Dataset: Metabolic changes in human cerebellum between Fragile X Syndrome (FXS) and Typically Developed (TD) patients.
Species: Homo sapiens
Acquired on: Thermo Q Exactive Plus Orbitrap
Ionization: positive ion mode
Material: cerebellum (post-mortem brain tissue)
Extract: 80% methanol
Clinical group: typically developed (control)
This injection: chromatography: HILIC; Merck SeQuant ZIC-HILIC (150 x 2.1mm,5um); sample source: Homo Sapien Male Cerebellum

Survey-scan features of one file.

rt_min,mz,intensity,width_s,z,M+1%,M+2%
7.87,216.008,2.0e5,10,1,22,-
7.87,247.129,1.3e5,12,-,-,-
7.87,279.048,1.2e5,12,-,-,-
7.87,141.984,1.1e5,16,-,-,-
7.87,180.003,1.1e5,9,-,-,-
7.87,172.986,9.6e4,9,-,-,-
7.87,251.017,9.6e4,7,-,-,-
7.87,295.043,6.4e4,6,-,-,-
7.87,206.991,6.2e4,6,-,-,-
7.87,305.070,4.8e4,6,-,-,-
7.89,219.134,1.7e5,9,-,-,-
7.89,365.105,1.2e5,12,-,-,-
7.89,317.026,1.0e5,6,-,-,-
7.92,178.059,1.4e5,7,-,-,-
8.04,72.056,1.5e5,13,-,-,-
8.08,228.028,1.7e5,9,-,-,-
8.18,107.061,7.7e4,7,-,-,-
8.20,230.096,1.5e5,10,-,-,-
8.20,91.030,6.6e4,54,-,-,-
8.20,101.108,5.6e4,93,-,-,-
8.20,111.044,5.2e4,22,-,-,-
8.23,123.055,2.1e5,16,-,-,-
8.23,152.032,1.8e5,14,-,-,-
8.23,144.066,1.2e5,10,-,-,-
8.23,246.018,1.0e5,16,-,-,-
8.23,160.984,1.0e5,42,-,-,-
8.23,147.095,8.7e4,13,-,-,-
8.23,187.031,8.5e4,10,-,-,-
8.23,147.057,8.4e4,6,-,-,-
8.23,349.065,7.1e4,9,-,-,-
8.23,358.065,5.4e4,9,-,-,-
8.23,167.022,5.4e4,12,-,-,-
8.25,204.087,1.4e5,10,-,-,-
8.25,182.165,1.3e5,6,-,-,-
8.25,229.118,1.2e5,10,-,-,-
8.25,184.181,1.0e5,6,-,-,-
8.25,98.097,9.5e4,124,-,-,-
8.25,106.087,8.0e4,96,-,-,-
8.25,190.986,5.8e4,17,-,-,-
8.25,161.096,5.6e4,95,-,-,-
8.25,158.118,4.8e4,19,-,-,-
8.25,244.191,4.3e4,26,-,-,-
8.25,133.101,3.2e4,20,-,-,-
8.28,358.164,2.0e5,12,-,-,-
8.28,102.055,1.8e5,19,-,-,-
8.28,263.995,1.3e5,16,-,-,-
8.28,293.145,1.1e5,10,-,-,-
8.28,337.011,5.9e4,10,-,-,-
8.28,284.011,5.1e4,7,-,-,-
8.28,367.150,4.4e4,10,-,-,-
8.28,125.082,3.4e4,10,-,-,-
8.28,170.118,3.4e4,28,-,-,-
8.30,167.048,1.9e5,12,-,-,-
8.30,131.047,1.6e5,12,-,-,-
8.30,328.011,1.4e5,13,-,-,-
8.30,522.121,1.2e5,7,-,-,-
8.30,189.123,7.2e4,10,-,-,-
8.30,163.978,6.9e4,16,-,-,-
8.30,419.087,6.8e4,10,-,-,-
8.30,544.103,6.0e4,7,-,-,-
8.30,475.007,5.3e4,7,-,-,-
8.30,180.067,5.2e4,13,-,-,-
8.30,204.098,5.0e4,10,-,-,-
8.30,145.097,4.8e4,29,-,-,-
8.30,304.175,4.6e4,14,-,-,-
8.30,103.087,4.5e4,20,-,-,-
8.30,435.989,4.0e4,9,-,-,-
8.30,306.946,3.7e4,12,-,-,-
8.30,241.180,3.7e4,20,-,-,-
8.30,152.071,3.3e4,25,-,-,-
8.30,420.332,3.1e4,23,-,-,-
8.32,130.046,1.9e5,15,-,-,-
8.32,251.036,1.8e5,12,-,-,-
8.32,130.057,1.4e5,9,-,-,-
8.32,171.080,1.0e5,14,-,-,-
8.32,523.048,9.2e4,9,-,-,-
8.32,108.012,8.3e4,12,-,-,-
8.32,420.015,7.6e4,12,-,-,-
8.32,330.006,6.4e4,13,-,-,-
8.32,142.086,5.8e4,15,-,-,-
8.32,484.106,5.0e4,12,-,-,-
8.32,664.115,4.5e4,10,-,-,-
8.32,130.066,4.4e4,9,-,-,-
8.32,167.107,3.5e4,25,-,-,-
8.35,244.166,1.3e5,12,-,-,-
8.35,398.033,1.2e5,12,-,-,-
8.35,127.022,8.3e4,10,-,-,-
8.35,212.084,7.7e4,13,-,-,-
8.35,149.083,6.6e4,13,-,-,-
8.35,232.002,5.5e4,16,-,-,-
8.35,205.086,5.3e4,25,-,-,-
8.35,147.092,5.0e4,6,-,-,-
8.35,109.076,4.0e4,29,-,-,-
8.35,335.049,3.9e4,12,-,-,-
8.35,114.105,3.5e4,9,-,-,-
8.35,342.166,3.4e4,15,-,-,-
8.35,253.216,3.0e4,13,-,-,-
8.35,489.361,3.0e4,16,-,-,-
8.37,220.082,1.4e5,12,-,-,-
8.37,146.980,1.3e5,102,-,-,-
8.37,272.172,1.1e5,12,-,-,-
8.37,265.990,7.1e4,15,-,-,-
8.37,190.119,6.2e4,12,-,-,-
8.37,88.079,4.1e4,12,-,-,-
8.37,157.097,3.9e4,16,-,-,-
8.37,264.992,3.7e4,9,-,-,-
8.37,201.123,3.3e4,15,-,-,-
8.37,267.174,3.3e4,23,-,-,-
8.37,315.990,3.3e4,9,-,-,-
8.37,114.980,2.9e4,17,-,-,-
8.37,150.091,2.7e4,20,-,-,-
8.40,185.960,1.4e5,17,-,-,-
8.40,313.995,7.4e4,13,-,-,-
8.40,222.968,6.8e4,15,-,-,-
8.40,212.106,6.2e4,10,-,-,-
8.40,130.123,3.8e4,20,-,-,-
8.40,181.122,3.2e4,13,-,-,-
8.40,156.988,3.0e4,19,-,-,-
8.40,158.992,2.6e4,16,-,-,-
8.42,186.017,1.2e5,15,-,-,-
8.42,116.035,1.1e5,15,-,-,-
8.42,180.102,4.1e4,29,-,-,-
8.42,123.080,2.7e4,10,-,-,-
8.45,360.150,5.3e4,16,-,-,-
8.45,188.013,4.8e4,13,-,-,-
8.45,388.181,4.6e4,17,-,-,-
8.45,201.160,4.6e4,16,-,-,-
8.45,176.971,2.7e4,9,-,-,-
8.47,576.193,1.3e5,23,1,25,-
8.47,230.007,1.1e5,13,-,-,-
8.47,228.973,4.8e4,7,-,-,-
8.47,137.025,2.6e4,16,-,-,-
8.49,198.007,2.0e5,38,-,-,-
8.49,117.960,1.3e5,38,-,-,-
8.49,177.025,1.2e5,10,-,-,-
8.49,198.017,1.2e5,42,-,-,-
8.49,274.274,5.0e4,326,-,-,-
8.49,192.999,4.6e4,10,-,-,-
8.49,532.439,4.6e4,71,-,-,-
8.49,74.100,4.5e4,10,-,-,-
8.49,233.149,3.9e4,15,-,-,-
8.49,250.927,2.9e4,9,-,-,-
8.49,190.050,2.6e4,10,-,-,-
8.49,73.077,2.4e4,12,-,-,-
8.52,212.053,1.7e5,16,-,-,-
8.52,128.954,8.7e4,10,-,-,-
8.52,144.928,6.9e4,9,-,-,-
8.52,134.081,6.1e4,6,-,-,-
8.52,234.035,5.7e4,9,-,-,-
8.52,251.070,4.5e4,12,-,-,-
8.52,666.132,4.4e4,10,-,-,-
8.52,222.962,3.5e4,6,-,-,-
8.52,610.184,3.0e4,15,-,-,-
8.52,313.176,2.9e4,16,-,-,-
8.52,136.087,2.3e4,16,-,-,-
8.54,159.986,3.7e4,25,-,-,-
8.54,429.279,3.5e4,29,-,-,-
8.54,150.991,3.4e4,9,-,-,-
8.54,178.059,2.8e4,15,-,-,-
8.57,124.087,4.7e4,16,-,-,-
8.57,88.079,4.0e4,6,-,-,-
8.57,298.956,3.4e4,15,-,-,-
8.57,162.907,2.9e4,9,-,-,-
8.59,150.014,1.7e5,9,-,-,-
8.59,249.096,6.0e4,10,-,-,-
8.59,265.033,5.0e4,7,-,-,-
8.59,224.978,3.8e4,7,-,-,-
8.59,182.009,3.4e4,16,-,-,-
8.59,183.149,1.8e4,7,-,-,-
8.62,80.050,2.0e5,19,-,-,-
8.62,265.070,6.0e4,6,-,-,-
8.62,168.044,5.3e4,9,-,-,-
8.62,165.988,4.2e4,7,-,-,-
8.62,365.207,3.8e4,17,-,-,-
8.64,105.068,1.0e5,12,-,-,-
8.64,228.027,6.9e4,15,-,-,-
8.64,79.042,6.3e4,20,-,-,-
8.64,202.996,6.2e4,16,-,-,-
8.64,82.066,6.1e4,12,-,-,-
8.64,267.012,5.7e4,7,-,-,-
8.64,134.081,5.3e4,14,-,-,-
8.64,445.164,5.0e4,16,-,-,-
8.64,209.069,4.5e4,13,-,-,-
8.64,200.165,3.6e4,7,-,-,-
8.64,126.103,3.2e4,28,-,-,-
8.66,104.075,1.4e5,10,-,-,-
8.66,380.095,1.1e5,16,-,-,-
8.66,172.986,1.1e5,14,-,-,-
8.66,331.004,8.3e4,7,-,-,-
8.66,128.996,6.9e4,13,-,-,-
8.66,438.202,6.2e4,6,-,-,-
8.66,237.164,5.2e4,99,-,-,-
8.66,104.082,5.1e4,9,-,-,-
8.66,105.045,4.8e4,28,-,-,-
8.66,205.118,4.7e4,7,-,-,-
8.66,164.136,4.3e4,22,-,-,-
8.66,212.081,4.1e4,12,-,-,-
8.66,206.991,3.7e4,9,-,-,-
8.66,219.098,3.4e4,9,-,-,-
8.66,104.062,3.0e4,7,-,-,-
8.66,219.175,2.8e4,9,-,-,-
8.69,309.023,1.7e5,10,-,-,-
8.69,216.008,1.7e5,10,-,-,-
8.69,364.121,1.6e5,17,-,-,-
8.69,212.085,1.2e5,7,-,-,-
8.69,207.998,1.0e5,12,-,-,-
8.69,279.012,9.4e4,10,-,-,-
8.69,130.044,8.6e4,9,-,-,-
8.69,260.027,8.1e4,12,-,-,-
8.69,160.108,7.6e4,57,-,-,-
8.69,346.047,7.5e4,12,-,-,-
8.69,135.081,7.1e4,79,-,-,-
8.69,568.184,6.5e4,12,-,-,-
8.69,178.123,6.5e4,44,-,-,-
8.69,279.048,5.3e4,7,-,-,-
8.69,281.007,4.5e4,7,-,-,-
8.69,130.991,3.0e4,10,-,-,-
8.71,130.047,1.4e5,9,-,-,-
8.71,330.073,1.4e5,10,-,-,-
8.71,186.016,1.2e5,10,-,-,-
8.71,263.074,1.1e5,10,-,-,-
8.71,317.083,8.0e4,10,-,-,-
8.71,170.022,7.7e4,14,-,-,-
8.71,156.138,5.4e4,60,-,-,-
8.71,215.094,4.9e4,28,-,-,-
8.71,99.056,4.0e4,86,-,-,-
8.71,403.132,4.0e4,16,-,-,-
8.71,169.097,3.9e4,25,-,-,-
8.71,117.066,3.5e4,36,-,-,-
8.71,134.118,3.2e4,20,-,-,-
8.71,186.185,2.8e4,26,-,-,-
8.74,170.042,2.0e5,12,-,-,-
8.74,375.010,1.4e5,10,-,-,-
8.74,261.108,1.3e5,12,-,-,-
8.74,214.099,1.2e5,25,-,-,-
8.74,329.149,1.1e5,10,-,-,-
8.74,419.036,9.3e4,10,-,-,-
8.74,213.094,8.8e4,58,-,-,-
8.74,212.064,8.3e4,7,-,-,-
8.74,252.108,7.7e4,12,-,-,-
8.74,190.082,7.3e4,10,-,-,-
8.74,441.018,6.6e4,12,-,-,-
8.74,203.012,6.4e4,10,-,-,-
8.74,133.134,6.1e4,19,-,-,-
8.74,163.075,5.8e4,51,-,-,-
8.74,228.038,5.7e4,9,-,-,-
8.74,255.155,4.9e4,25,-,-,-
8.74,431.119,4.9e4,7,-,-,-
8.74,394.997,4.6e4,12,-,-,-
8.74,256.017,4.6e4,6,-,-,-
8.74,359.049,4.2e4,13,-,-,-
8.74,144.102,3.6e4,25,-,-,-
8.76,247.002,1.8e5,12,-,-,-
8.76,427.151,9.8e4,9,-,-,-
8.76,388.989,6.9e4,12,-,-,-
8.76,359.148,6.3e4,12,-,-,-
8.76,206.139,5.6e4,96,-,-,-
8.76,150.027,4.8e4,28,-,-,-
8.76,449.133,4.7e4,7,-,-,-
8.76,150.076,4.6e4,12,-,-,-
8.76,98.072,4.5e4,61,-,-,-
8.76,265.104,3.8e4,61,-,-,-
8.76,137.025,3.7e4,14,-,-,-
8.79,140.986,2.1e5,38,-,-,-
8.79,89.108,1.7e5,55,-,-,-
8.79,85.029,1.3e5,13,-,-,-
8.79,286.033,9.4e4,12,-,-,-
8.79,195.003,8.6e4,9,-,-,-
8.79,131.047,8.2e4,13,-,-,-
8.79,352.030,7.8e4,13,-,-,-
8.79,190.107,7.3e4,16,-,-,-
8.79,226.038,6.9e4,9,-,-,-
8.79,421.111,6.0e4,6,-,-,-
8.79,239.106,4.9e4,9,-,-,-
8.79,295.114,4.9e4,7,-,-,-
8.79,166.086,4.5e4,49,-,-,-
8.79,124.087,4.5e4,14,-,-,-
8.79,228.123,4.3e4,54,-,-,-
8.79,170.093,4.1e4,29,-,-,-
8.79,156.994,3.8e4,12,-,-,-
8.79,490.176,3.4e4,12,-,-,-
8.81,201.017,2.0e5,12,-,-,-
8.81,395.161,1.8e5,12,-,-,-
8.81,148.051,1.2e5,13,-,-,-
8.81,342.139,9.6e4,23,-,-,-
8.81,399.144,8.5e4,14,-,-,-
8.81,98.985,7.8e4,26,-,-,-
8.81,148.072,7.2e4,9,-,-,-
8.81,246.004,6.6e4,13,-,-,-
8.81,399.129,6.0e4,7,-,-,-
8.81,186.112,5.9e4,49,-,-,-
8.81,379.028,4.7e4,12,-,-,-
8.81,100.051,3.8e4,47,-,-,-
8.81,172.146,3.6e4,49,-,-,-
8.81,146.165,3.5e4,57,-,-,-
8.81,230.175,3.4e4,55,-,-,-
8.83,177.101,1.4e5,12,-,-,-
8.83,86.097,1.3e5,19,-,-,-
8.83,148.041,1.2e5,7,-,-,-
8.83,125.000,9.3e4,14,-,-,-
8.83,130.055,7.8e4,13,-,-,-
8.83,160.073,7.6e4,7,-,-,-
8.83,387.045,7.1e4,12,-,-,-
8.83,168.069,7.0e4,63,-,-,-
8.83,214.971,6.3e4,61,-,-,-
8.83,141.066,6.2e4,10,-,-,-
8.83,130.098,6.2e4,20,-,-,-
8.83,236.073,6.1e4,17,-,-,-
8.83,208.170,5.9e4,20,-,-,-
8.83,158.165,4.1e4,22,-,-,-
8.83,75.056,3.8e4,29,-,-,-
8.83,147.055,3.3e4,48,-,-,-
8.86,115.087,2.0e5,13,-,-,-
8.86,220.019,1.8e5,14,-,-,-
8.86,276.167,1.3e5,13,-,-,-
8.86,185.071,1.2e5,10,-,-,-
8.86,381.103,1.0e5,10,-,-,-
8.86,387.190,9.0e4,10,-,-,-
8.86,130.086,7.9e4,90,-,-,-
8.86,302.135,7.1e4,16,-,-,-
8.86,158.093,6.1e4,6,-,-,-
8.86,305.980,5.8e4,17,-,-,-
8.86,374.973,3.5e4,6,-,-,-
8.86,155.118,3.5e4,32,-,-,-
8.86,136.112,2.9e4,16,-,-,-
8.86,142.098,2.9e4,15,-,-,-
8.88,358.999,1.6e5,10,-,-,-
8.88,339.013,1.6e5,10,-,-,-
8.88,70.066,1.4e5,17,-,-,-
8.88,114.055,1.2e5,13,-,-,-
8.88,235.993,8.0e4,12,-,-,-
8.88,221.113,6.8e4,9,-,-,-
8.88,360.995,6.0e4,7,-,-,-
8.88,424.195,5.8e4,7,-,-,-
8.88,112.076,4.1e4,58,-,-,-
8.88,211.001,2.8e4,15,-,-,-
8.90,365.012,1.2e5,10,-,-,-
8.90,133.097,1.0e5,17,-,-,-
8.90,234.984,6.8e4,15,-,-,-
8.90,386.994,5.6e4,7,-,-,-
8.90,365.060,5.1e4,9,-,-,-
8.90,470.055,4.8e4,7,-,-,-
8.90,533.388,4.6e4,71,-,-,-
8.90,98.060,4.4e4,20,-,-,-
8.90,184.018,3.9e4,13,-,-,-
8.90,184.088,3.9e4,9,-,-,-
8.90,193.123,3.3e4,48,-,-,-
8.90,142.991,2.6e4,13,-,-,-
8.90,119.090,2.6e4,10,-,-,-
8.93,285.119,1.9e5,16,-,-,-
8.93,144.066,1.2e5,12,-,-,-
8.93,157.074,8.1e4,23,-,-,-
8.93,181.015,6.9e4,44,-,-,-
8.93,140.996,6.2e4,30,-,-,-
8.93,204.087,5.4e4,15,-,-,-
8.93,395.012,3.8e4,10,-,-,-
8.93,232.021,3.3e4,10,-,-,-
8.93,212.165,3.1e4,29,-,-,-
8.95,231.989,1.8e5,12,-,-,-
8.95,227.010,1.4e5,12,-,-,-
8.95,141.983,1.3e5,16,-,-,-
8.95,242.127,1.1e5,10,-,-,-
8.95,373.030,6.0e4,10,-,-,-
8.95,93.045,5.2e4,15,-,-,-
8.95,345.981,4.7e4,6,-,-,-
8.95,157.061,4.3e4,10,-,-,-
8.95,336.140,3.7e4,9,-,-,-
8.95,229.026,3.3e4,7,-,-,-
8.95,206.067,3.0e4,19,-,-,-
8.98,224.103,1.2e5,12,-,-,-
8.98,346.979,1.0e5,10,-,-,-
8.98,182.022,9.4e4,19,-,-,-
8.98,323.999,8.3e4,7,-,-,-
8.98,456.039,5.6e4,6,-,-,-
8.98,430.087,5.3e4,9,-,-,-
8.98,134.081,5.0e4,15,-,-,-
8.98,125.972,4.5e4,13,-,-,-
8.98,180.159,3.1e4,44,-,-,-
9.00,263.111,1.3e5,13,-,-,-
9.00,360.958,7.0e4,10,-,-,-
9.00,188.055,5.7e4,12,-,-,-
9.00,88.073,4.0e4,79,-,-,-
9.00,141.091,2.8e4,34,-,-,-
9.00,151.087,2.6e4,22,-,-,-
9.03,248.160,1.4e5,12,-,-,-
9.03,219.098,1.3e5,15,-,-,-
9.03,193.983,1.1e5,13,-,-,-
9.03,271.104,7.0e4,13,-,-,-
9.03,201.087,6.2e4,12,-,-,-
9.03,161.111,4.3e4,47,-,-,-
9.03,156.084,4.3e4,12,-,-,-
9.03,183.010,3.8e4,12,-,-,-
9.03,122.077,2.8e4,38,-,-,-
9.03,382.940,2.7e4,6,-,-,-
9.03,117.066,2.4e4,32,-,-,-
9.05,254.968,6.7e4,12,-,-,-
9.05,212.106,6.2e4,12,-,-,-
9.05,366.966,5.7e4,7,-,-,-
9.05,192.033,5.0e4,20,-,-,-
9.05,279.085,4.3e4,15,-,-,-
